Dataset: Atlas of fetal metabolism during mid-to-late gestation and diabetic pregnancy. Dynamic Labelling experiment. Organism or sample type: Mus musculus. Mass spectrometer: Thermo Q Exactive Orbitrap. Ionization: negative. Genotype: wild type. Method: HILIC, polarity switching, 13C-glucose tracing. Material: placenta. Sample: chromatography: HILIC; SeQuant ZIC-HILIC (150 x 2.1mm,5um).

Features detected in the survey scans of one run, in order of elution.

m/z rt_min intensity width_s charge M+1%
560.948 11.91 1.2e4 13 - -
172.991 11.91 1.2e4 189 - -
461.159 11.91 1.2e4 36 - -
175.060 11.91 1.1e4 196 - -
251.062 11.96 8.9e4 20 - -
132.029 11.96 7.5e4 70 - -
300.055 11.96 6.1e4 23 - -
307.028 11.96 5.0e4 20 - -
374.133 11.96 4.7e4 23 - -
448.989 11.96 3.6e4 26 - -
373.000 11.96 3.5e4 26 - -
141.066 11.96 3.2e4 23 - -
440.105 11.96 3.1e4 23 - -
477.107 11.96 2.3e4 17 - -
389.023 11.96 2.2e4 17 - -
170.081 11.96 2.1e4 216 - -
275.935 11.96 2.1e4 232 - -
263.080 11.96 2.0e4 17 - -
381.202 11.96 1.7e4 225 - -
349.030 11.96 1.5e4 13 - -
482.973 11.96 1.4e4 17 - -
226.108 11.96 1.0e4 37 - -
117.054 11.96 9.4e3 36 - -
357.026 12.02 1.1e5 26 - -
276.931 12.02 7.3e4 236 - -
327.031 12.02 4.2e4 26 - -
229.079 12.02 3.3e4 29 - -
337.185 12.02 3.1e4 29 - -
194.090 12.02 2.9e4 29 - -
230.075 12.02 2.8e4 20 - -
488.982 12.02 2.2e4 26 - -
365.015 12.02 1.9e4 23 - -
201.076 12.02 1.6e4 203 - -
480.097 12.02 1.4e4 13 - -
260.128 12.02 1.1e4 46 - -
103.998 12.02 1.1e4 146 - -
125.059 12.02 9.8e3 176 - -
108.044 12.02 9.4e3 27 - -
227.092 12.02 9.1e3 29 - -
397.018 12.08 3.5e4 29 - -
